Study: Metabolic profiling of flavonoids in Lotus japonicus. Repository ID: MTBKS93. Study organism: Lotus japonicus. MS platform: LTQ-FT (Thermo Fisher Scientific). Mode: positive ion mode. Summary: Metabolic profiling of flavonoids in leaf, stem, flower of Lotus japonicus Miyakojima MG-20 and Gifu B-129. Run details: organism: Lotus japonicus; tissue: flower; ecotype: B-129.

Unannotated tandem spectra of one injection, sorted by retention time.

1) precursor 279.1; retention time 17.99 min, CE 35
Mass | Abundance
:--- | :---
162.9 | 4
180.1 | 7
262.1 | 100
263.2 | 9

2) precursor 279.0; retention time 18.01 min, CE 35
Mass | Abundance
:--- | :---
162.9 | 4
180.0 | 6
262.1 | 100
263.2 | 8

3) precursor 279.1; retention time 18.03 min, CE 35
Mass | Abundance
:--- | :---
162.9 | 4
180.1 | 6
262.1 | 100
263.2 | 10

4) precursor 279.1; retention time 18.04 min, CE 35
Mass | Abundance
:--- | :---
162.9 | 4
180.0 | 7
262.1 | 100
263.1 | 8

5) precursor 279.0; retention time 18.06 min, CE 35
Mass | Abundance
:--- | :---
162.9 | 4
180.2 | 7
262.1 | 100
263.1 | 7

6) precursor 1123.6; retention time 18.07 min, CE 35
Mass | Abundance
:--- | :---
864.7 | 2
898.4 | 2
994.6 | 8
995.6 | 5
1037.6 | 2
1038.5 | 2
1065.6 | 100
1066.6 | 61
1067.6 | 19
1095.7 | 3
1096.6 | 2
1105.6 | 25
1106.6 | 14
1107.7 | 5

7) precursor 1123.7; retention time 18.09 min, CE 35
Mass | Abundance
:--- | :---
863.5 | 3
994.6 | 7
995.6 | 4
1037.6 | 2
1065.6 | 100
1066.7 | 59
1067.7 | 16
1095.8 | 2
1105.7 | 21
1106.7 | 14
1107.7 | 5

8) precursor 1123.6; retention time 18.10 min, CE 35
Mass | Abundance
:--- | :---
863.5 | 3
994.6 | 7
995.6 | 4
1037.6 | 3
1065.6 | 100
1066.6 | 54
1067.7 | 20
1095.6 | 4
1096.6 | 2
1105.7 | 25
1106.7 | 13
1107.8 | 5

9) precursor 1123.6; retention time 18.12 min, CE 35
Mass | Abundance
:--- | :---
863.4 | 3
898.6 | 2
994.6 | 9
995.6 | 3
1037.7 | 3
1038.7 | 3
1065.6 | 100
1066.6 | 63
1067.6 | 17
1095.8 | 3
1105.6 | 23
1106.6 | 17
1107.7 | 5

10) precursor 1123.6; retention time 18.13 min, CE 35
Mass | Abundance
:--- | :---
863.4 | 3
994.6 | 9
995.6 | 3
1037.6 | 4
1038.6 | 3
1065.6 | 100
1066.6 | 66
1067.7 | 21
1095.5 | 4
1096.6 | 2
1105.0 | 2
1105.7 | 22
1106.7 | 16
1107.7 | 5

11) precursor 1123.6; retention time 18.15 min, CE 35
Mass | Abundance
:--- | :---
863.5 | 3
994.6 | 8
995.7 | 4
1037.6 | 4
1038.7 | 2
1065.6 | 100
1066.6 | 60
1067.7 | 18
1095.7 | 4
1096.6 | 2
1105.6 | 22
1106.7 | 14
1107.6 | 5

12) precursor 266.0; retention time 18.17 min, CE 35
Mass | Abundance
:--- | :---
163.1 | 2
180.0 | 5
248.1 | 11
249.1 | 100

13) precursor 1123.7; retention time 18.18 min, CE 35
Mass | Abundance
:--- | :---
863.4 | 2
994.6 | 7
995.6 | 3
1037.6 | 3
1038.6 | 2
1065.6 | 100
1066.6 | 57
1067.6 | 19
1095.7 | 3
1105.7 | 21
1106.6 | 14
1107.6 | 5

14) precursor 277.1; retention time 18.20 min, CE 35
Mass | Abundance
:--- | :---
140.1 | 3
145.0 | 4
163.0 | 15
180.1 | 17
260.1 | 100
261.1 | 7

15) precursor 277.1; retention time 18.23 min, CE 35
Mass | Abundance
:--- | :---
140.1 | 3
144.9 | 4
162.9 | 16
180.1 | 20
260.0 | 100
261.0 | 9

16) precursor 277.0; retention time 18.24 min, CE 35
Mass | Abundance
:--- | :---
140.0 | 3
144.9 | 4
163.0 | 16
180.1 | 18
260.1 | 100
261.2 | 7

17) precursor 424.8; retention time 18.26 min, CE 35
Mass | Abundance
:--- | :---
166.0 | 100

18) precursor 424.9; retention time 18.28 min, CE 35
Mass | Abundance
:--- | :---
166.0 | 100

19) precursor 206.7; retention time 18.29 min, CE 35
Mass | Abundance
:--- | :---
89.0 | 29
133.1 | 58
145.0 | 35
151.0 | 100
189.1 | 3

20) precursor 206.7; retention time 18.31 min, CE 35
Mass | Abundance
:--- | :---
89.1 | 23
133.0 | 46
145.0 | 29
151.0 | 100
189.2 | 2

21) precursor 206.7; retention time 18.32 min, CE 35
Mass | Abundance
:--- | :---
89.1 | 25
133.0 | 51
145.1 | 34
151.1 | 100
189.0 | 3

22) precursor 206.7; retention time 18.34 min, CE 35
Mass | Abundance
:--- | :---
89.1 | 23
101.0 | 2
133.0 | 53
145.1 | 31
151.2 | 100
189.1 | 2

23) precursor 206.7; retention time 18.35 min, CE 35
Mass | Abundance
:--- | :---
89.0 | 25
101.1 | 2
133.1 | 53
145.1 | 33
151.0 | 100
188.0 | 3
189.0 | 2

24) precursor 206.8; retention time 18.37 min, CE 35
Mass | Abundance
:--- | :---
89.0 | 25
101.1 | 2
107.0 | 2
133.1 | 50
145.1 | 34
151.1 | 100
188.1 | 2
189.1 | 2

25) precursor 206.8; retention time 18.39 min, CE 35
Mass | Abundance
:--- | :---
89.0 | 23
133.1 | 56
145.2 | 34
151.0 | 100
188.1 | 2
189.1 | 3

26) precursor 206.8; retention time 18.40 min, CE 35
Mass | Abundance
:--- | :---
89.0 | 25
101.1 | 2
133.1 | 54
145.1 | 33
151.0 | 100
189.1 | 3

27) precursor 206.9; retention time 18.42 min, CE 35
Mass | Abundance
:--- | :---
89.0 | 27
101.1 | 3
133.1 | 53
145.0 | 34
151.1 | 100
189.0 | 2

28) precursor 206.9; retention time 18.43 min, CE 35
Mass | Abundance
:--- | :---
89.0 | 22
133.0 | 48
145.1 | 32
151.0 | 100
189.2 | 3

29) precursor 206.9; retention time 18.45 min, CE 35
Mass | Abundance
:--- | :---
89.0 | 24
133.1 | 49
145.1 | 28
151.0 | 100
189.1 | 5

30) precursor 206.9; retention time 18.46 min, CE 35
Mass | Abundance
:--- | :---
89.1 | 27
100.9 | 2
133.0 | 51
145.1 | 32
151.0 | 100
189.1 | 4

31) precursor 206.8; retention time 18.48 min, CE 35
Mass | Abundance
:--- | :---
89.1 | 24
133.0 | 54
145.0 | 34
151.1 | 100
189.1 | 5

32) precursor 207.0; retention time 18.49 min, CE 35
Mass | Abundance
:--- | :---
89.0 | 26
101.1 | 2
133.1 | 53
145.1 | 34
146.2 | 2
151.0 | 100
152.2 | 4
188.1 | 2
189.1 | 6

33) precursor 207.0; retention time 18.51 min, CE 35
Mass | Abundance
:--- | :---
89.0 | 26
133.0 | 59
145.1 | 33
151.0 | 100
152.1 | 3
188.9 | 9

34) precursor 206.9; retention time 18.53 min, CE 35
Mass | Abundance
:--- | :---
89.1 | 24
101.1 | 2
133.0 | 50
145.1 | 35
151.1 | 100
188.2 | 3
189.0 | 6

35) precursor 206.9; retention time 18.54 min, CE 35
Mass | Abundance
:--- | :---
89.0 | 23
107.1 | 2
133.1 | 56
145.0 | 34
151.1 | 100
189.1 | 7

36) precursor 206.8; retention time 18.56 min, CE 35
Mass | Abundance
:--- | :---
89.1 | 22
133.0 | 53
145.0 | 27
151.2 | 100
189.1 | 5

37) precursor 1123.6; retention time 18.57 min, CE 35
Mass | Abundance
:--- | :---
863.5 | 2
898.6 | 2
994.6 | 9
995.6 | 6
1037.7 | 3
1038.8 | 3
1065.6 | 100
1066.7 | 58
1067.6 | 15
1095.6 | 3
1096.5 | 2
1105.0 | 2
1105.7 | 21
1106.7 | 16
1107.7 | 4

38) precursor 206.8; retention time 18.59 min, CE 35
Mass | Abundance
:--- | :---
89.0 | 27
101.1 | 2
133.1 | 51
145.2 | 30
151.0 | 100
189.1 | 4

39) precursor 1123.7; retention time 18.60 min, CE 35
Mass | Abundance
:--- | :---
863.5 | 2
994.6 | 8
995.6 | 5
1037.7 | 4
1038.7 | 2
1065.7 | 100
1066.7 | 59
1067.6 | 21
1095.8 | 3
1096.7 | 3
1105.6 | 26
1106.7 | 14
1107.7 | 6

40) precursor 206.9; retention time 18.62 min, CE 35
Mass | Abundance
:--- | :---
89.1 | 26
101.0 | 2
107.1 | 2
133.1 | 52
145.1 | 32
151.0 | 100
189.1 | 5

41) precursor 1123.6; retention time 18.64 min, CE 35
Mass | Abundance
:--- | :---
863.4 | 2
994.6 | 7
995.7 | 3
1037.6 | 4
1038.6 | 2
1065.6 | 100
1066.6 | 57
1067.7 | 19
1095.6 | 3
1105.7 | 22
1106.7 | 16
1107.8 | 5

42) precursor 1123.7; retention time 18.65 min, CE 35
Mass | Abundance
:--- | :---
863.5 | 3
994.5 | 6
995.5 | 4
1037.6 | 5
1038.6 | 3
1065.6 | 100
1066.6 | 60
1067.6 | 18
1095.6 | 3
1105.6 | 21
1106.7 | 16
1107.6 | 6

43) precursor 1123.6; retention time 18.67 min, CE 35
Mass | Abundance
:--- | :---
863.4 | 2
994.6 | 6
995.6 | 4
996.7 | 2
1037.6 | 3
1038.6 | 3
1065.6 | 100
1066.6 | 57
1067.7 | 16
1095.6 | 3
1096.6 | 2
1105.6 | 21
1106.6 | 15
1107.7 | 6

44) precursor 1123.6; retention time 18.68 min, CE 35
Mass | Abundance
:--- | :---
863.5 | 2
898.6 | 2
948.6 | 2
994.7 | 7
995.6 | 3
1037.6 | 3
1065.6 | 100
1066.6 | 64
1067.7 | 20
1095.8 | 5
1096.8 | 2
1105.6 | 23
1106.6 | 14
1107.7 | 6

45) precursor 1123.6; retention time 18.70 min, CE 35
Mass | Abundance
:--- | :---
863.4 | 3
994.6 | 6
995.6 | 4
1037.6 | 4
1038.6 | 2
1065.6 | 100
1066.7 | 57
1067.7 | 17
1095.6 | 3
1096.7 | 3
1105.6 | 23
1106.7 | 13
1107.7 | 5

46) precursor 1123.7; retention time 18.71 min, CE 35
Mass | Abundance
:--- | :---
863.5 | 2
994.6 | 7
995.6 | 4
1037.6 | 4
1038.7 | 2
1065.6 | 100
1066.6 | 62
1067.6 | 20
1095.6 | 3
1096.5 | 3
1105.6 | 25
1106.6 | 15
1107.6 | 4

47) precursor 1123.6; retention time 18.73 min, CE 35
Mass | Abundance
:--- | :---
898.6 | 2
994.6 | 7
995.6 | 3
1037.6 | 3
1038.6 | 3
1065.6 | 100
1066.7 | 66
1067.6 | 17
1095.7 | 3
1096.7 | 2
1105.7 | 26
1106.7 | 14
1107.8 | 4

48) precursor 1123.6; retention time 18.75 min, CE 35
Mass | Abundance
:--- | :---
863.4 | 3
994.7 | 7
995.6 | 4
1037.7 | 4
1038.6 | 3
1065.6 | 100
1066.6 | 60
1067.7 | 19
1095.6 | 4
1096.7 | 3
1105.7 | 25
1106.6 | 14
1107.7 | 6

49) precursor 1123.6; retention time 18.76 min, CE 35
Mass | Abundance
:--- | :---
863.5 | 2
994.6 | 7
995.6 | 4
1037.6 | 3
1038.6 | 2
1065.6 | 100
1066.6 | 59
1067.6 | 18
1095.6 | 3
1096.6 | 2
1105.6 | 22
1106.6 | 16
1107.7 | 4

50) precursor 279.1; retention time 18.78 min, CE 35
Mass | Abundance
:--- | :---
100.0 | 7
162.9 | 2
262.1 | 100
263.1 | 9

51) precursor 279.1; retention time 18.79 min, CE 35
Mass | Abundance
:--- | :---
100.0 | 6
162.9 | 3
262.1 | 100
263.1 | 9

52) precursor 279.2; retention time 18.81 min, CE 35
Mass | Abundance
:--- | :---
100.0 | 6
163.0 | 3
262.0 | 100
263.1 | 9

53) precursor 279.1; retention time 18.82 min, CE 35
Mass | Abundance
:--- | :---
100.0 | 6
162.9 | 4
230.6 | 3
261.5 | 19
262.2 | 100
263.3 | 10

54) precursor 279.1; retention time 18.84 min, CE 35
Mass | Abundance
:--- | :---
100.0 | 7
162.9 | 4
230.7 | 4
261.5 | 25
262.1 | 100
263.2 | 10

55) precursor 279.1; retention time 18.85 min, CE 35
Mass | Abundance
:--- | :---
100.0 | 5
162.9 | 3
230.7 | 5
231.7 | 2
261.2 | 15
262.1 | 100
263.2 | 10

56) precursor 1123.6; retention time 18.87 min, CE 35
Mass | Abundance
:--- | :---
994.6 | 8
995.6 | 4
1037.7 | 4
1038.6 | 2
1061.8 | 2
1065.6 | 100
1066.6 | 55
1067.7 | 18
1095.7 | 3
1096.7 | 2
1105.6 | 24
1106.7 | 14
1107.8 | 4

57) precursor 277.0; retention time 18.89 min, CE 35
Mass | Abundance
:--- | :---
140.1 | 3
145.1 | 3
163.0 | 12
180.1 | 4
259.5 | 12
260.1 | 100
261.1 | 8

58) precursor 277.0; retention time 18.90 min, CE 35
Mass | Abundance
:--- | :---
145.1 | 2
163.0 | 10
180.1 | 3
260.0 | 100
261.0 | 7

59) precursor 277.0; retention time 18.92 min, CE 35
Mass | Abundance
:--- | :---
140.1 | 2
145.0 | 2
163.0 | 10
180.1 | 2
260.0 | 100
261.0 | 7

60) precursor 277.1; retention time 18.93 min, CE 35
Mass | Abundance
:--- | :---
145.0 | 2
162.9 | 9
180.0 | 3
260.0 | 100
261.0 | 10

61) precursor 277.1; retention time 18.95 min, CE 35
Mass | Abundance
:--- | :---
163.0 | 9
180.1 | 2
260.0 | 100
261.0 | 8

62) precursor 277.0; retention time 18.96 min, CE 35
Mass | Abundance
:--- | :---
162.9 | 9
260.0 | 100
261.1 | 8

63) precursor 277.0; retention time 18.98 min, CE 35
Mass | Abundance
:--- | :---
145.0 | 3
162.9 | 9
180.1 | 2
260.0 | 100
261.1 | 8
